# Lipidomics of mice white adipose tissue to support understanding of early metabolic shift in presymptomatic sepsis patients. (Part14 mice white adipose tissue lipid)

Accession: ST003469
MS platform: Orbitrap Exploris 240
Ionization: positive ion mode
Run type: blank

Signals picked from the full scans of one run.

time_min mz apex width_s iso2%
17.91 1020.990 7.9e4 5 -
17.91 788.578 6.9e4 23 -
17.91 1315.859 6.9e4 3 -
17.91 755.555 6.6e4 5 -
17.91 585.109 6.1e4 7 -
17.91 799.589 6.0e4 11 -
17.91 837.622 5.7e4 6 -
17.91 521.829 5.6e4 12 -
17.91 1014.752 5.0e4 8 -
17.91 406.389 4.9e4 16 -
17.91 695.523 4.8e4 3 -
17.92 914.678 6.9e4 50 -
17.93 875.318 5.8e4 13 -
17.93 908.862 5.6e4 6 -
17.94 793.581 7.2e4 13 -
17.94 653.408 6.2e4 34 -
17.94 499.816 5.8e4 13 -
17.94 1351.373 5.3e4 4 -
17.95 782.581 1.0e5 51 -
17.95 914.347 9.1e4 16 -
17.95 836.617 7.4e4 4 -
17.95 757.556 7.2e4 5 -
17.95 796.744 6.5e4 5 -
17.95 604.456 5.5e4 19 -
17.95 775.066 5.3e4 7 -
17.95 821.502 5.0e4 20 -
17.95 643.819 5.0e4 7 -
17.95 792.572 4.9e4 9 -
17.96 905.660 6.9e4 5 -
17.96 439.382 6.5e4 80 -
17.96 469.296 6.0e4 8 -
17.96 670.242 5.0e4 7 -
17.98 856.305 1.1e5 10 -
17.98 837.291 9.8e4 57 -
17.98 784.576 8.4e4 10 -
17.98 1100.813 6.9e4 5 -
17.98 732.447 6.7e4 43 -
17.98 682.515 6.3e4 11 -
17.98 718.531 6.1e4 5 -
17.98 251.000 4.7e4 41 -
17.99 806.594 7.3e4 13 -
17.99 788.680 7.0e4 78 -
17.99 978.943 5.5e4 4 -
18.00 604.790 7.7e4 33 -
18.00 1390.881 5.5e4 3 -
18.00 972.389 5.5e4 12 -
18.00 352.898 5.3e4 38 -
18.00 568.348 5.0e4 3 -
18.00 541.450 4.7e4 10 -
18.01 798.596 9.4e4 22 -
18.01 687.508 7.1e4 7 -
18.01 1388.882 7.0e4 3 -
18.01 557.348 6.6e4 32 -
18.02 571.429 6.7e4 13 -
18.02 659.481 6.6e4 74 -
18.02 573.359 6.5e4 88 -
18.02 834.616 5.8e4 7 -
18.02 245.128 4.9e4 18 -
18.03 731.037 5.6e4 6 -
18.03 956.710 5.1e4 3 -
18.03 402.270 4.9e4 9 -
18.03 757.648 4.8e4 16 -
18.04 281.905 6.9e4 80 -
18.04 587.868 6.0e4 10 -
18.04 780.571 5.0e4 7 -
18.04 1034.823 4.9e4 6 -
18.05 1043.272 7.1e4 47 -
18.05 760.549 6.9e4 18 -
18.06 1425.892 9.1e4 3 -
18.06 578.437 7.5e4 45 -
18.06 840.625 5.4e4 9 -
18.06 570.423 4.9e4 10 -
18.06 520.436 4.9e4 18 -
18.08 830.609 8.1e4 5 -
18.08 672.526 5.7e4 18 -
18.09 1021.701 5.1e4 5 -
18.10 711.398 8.7e4 145 -
18.10 1043.773 6.5e4 52 -
18.10 663.167 5.4e4 7 -
18.10 1049.021 5.4e4 4 -
18.10 775.566 4.9e4 9 -
18.11 836.623 9.2e4 14 -
18.11 205.086 5.2e4 8 -
18.11 833.606 4.8e4 6 -
18.12 1462.900 1.0e5 3 -
18.12 705.521 5.4e4 5 -
18.12 983.717 4.9e4 6 -
18.12 631.895 4.9e4 15 -
18.12 1072.796 4.8e4 5 -
18.13 488.301 6.2e4 151 -
18.13 559.425 6.2e4 35 -
18.14 1159.358 6.1e4 7 -
18.14 909.556 5.8e4 11 -
18.14 643.819 5.0e4 8 -
18.14 1080.792 4.7e4 7 -
18.15 380.337 7.3e4 134 -
18.15 623.804 6.8e4 24 -
18.15 933.694 6.5e4 34 -
18.15 578.939 5.8e4 6 -
18.15 821.603 4.8e4 9 -
18.16 741.544 6.9e4 3 -
18.16 403.353 5.7e4 6 -
18.16 601.374 5.5e4 11 -
18.16 785.073 4.9e4 5 -
18.17 895.000 8.0e4 34 -
18.17 521.829 5.7e4 22 -
18.18 691.507 7.1e4 6 -
18.18 780.573 5.6e4 6 -
18.18 1008.729 5.4e4 11 -
18.18 238.099 4.9e4 26 -
18.20 535.335 7.7e4 15 -
18.20 825.605 5.2e4 13 -
18.20 569.420 5.0e4 9 -
18.21 991.735 6.6e4 5 -
18.21 1130.335 6.4e4 24 -
18.21 818.276 6.1e4 22 -
18.21 362.369 5.3e4 9 -
18.21 799.586 4.8e4 8 -
18.22 488.396 6.5e4 92 -
18.22 469.296 6.4e4 18 -
18.22 1049.801 6.2e4 20 -
18.22 815.596 5.6e4 6 -
18.22 485.388 4.9e4 7 -
18.23 789.577 1.5e5 3 -
18.23 803.590 1.0e5 9 -
18.23 762.562 6.9e4 11 -
18.23 920.558 5.9e4 40 -
18.24 769.567 6.1e4 5 -
18.24 1034.824 5.3e4 33 -
18.24 752.886 5.2e4 4 -
18.25 459.362 1.8e5 161 -
18.25 985.731 8.0e4 40 -
18.25 553.407 5.6e4 31 -
18.25 808.594 5.4e4 10 -
18.25 703.507 5.3e4 7 -
18.25 670.242 5.2e4 18 -
18.26 898.669 7.1e4 8 -
18.26 796.742 6.8e4 4 -
18.26 894.662 6.2e4 8 -
18.26 965.714 6.2e4 33 -
18.26 911.666 5.8e4 8 -
18.26 700.520 5.5e4 9 -
18.27 1020.987 7.1e4 5 -
18.27 585.108 5.7e4 5 -
18.27 734.528 5.4e4 11 -
18.28 779.581 8.2e4 5 -
18.28 256.300 6.2e4 44 -
18.28 453.344 6.2e4 72 -
18.28 786.576 5.1e4 9 -
18.28 442.337 4.8e4 18 -
18.29 868.646 1.4e5 55 -
18.29 643.820 6.8e4 5 -
18.29 624.138 5.9e4 13 -
18.29 570.423 5.3e4 3 -
18.29 568.348 5.1e4 17 -
18.29 972.722 4.9e4 13 -
18.29 770.564 4.7e4 5 -
18.30 675.508 7.5e4 9 -
18.30 861.631 7.2e4 9 -
18.30 740.886 5.8e4 11 -
18.30 849.629 5.7e4 5 -
18.30 1130.836 5.2e4 9 -
18.30 865.529 5.0e4 22 -
18.32 758.667 1.5e5 99 -
18.32 983.716 5.3e4 7 -
18.32 498.364 4.9e4 6 -
18.32 226.159 4.9e4 11 -
18.32 767.064 4.8e4 7 -
18.32 952.703 4.7e4 10 -
18.33 767.563 9.6e4 22 -
18.33 682.513 6.2e4 6 -
18.33 1159.857 5.6e4 5 -
18.33 789.078 5.3e4 11 -
18.33 1020.770 4.7e4 10 -
18.34 584.438 6.7e4 34 -
18.35 695.523 5.5e4 6 -
18.35 933.361 5.4e4 7 -
18.35 981.597 5.3e4 10 -
18.35 653.407 5.1e4 7 -
18.36 1076.764 7.6e4 63 -
18.36 914.676 7.3e4 14 -
18.36 757.556 6.5e4 10 -
18.36 674.504 6.1e4 61 -
18.36 659.514 5.6e4 57 -
18.36 439.382 5.5e4 13 -
18.36 585.477 5.2e4 3 -
18.37 784.572 8.6e4 4 -
18.37 775.565 7.3e4 13 -
18.37 806.593 6.8e4 8 -
18.37 991.736 6.2e4 5 -
18.37 663.166 5.9e4 5 -
18.37 551.345 5.8e4 8 -
18.37 607.960 5.6e4 6 -
18.37 766.567 5.3e4 3 -
18.37 402.358 5.1e4 29 -
18.37 745.456 4.9e4 16 -
18.38 775.690 7.1e4 84 -
18.38 604.791 6.0e4 22 -
18.38 229.108 5.9e4 43 -
18.38 305.912 5.8e4 35 -
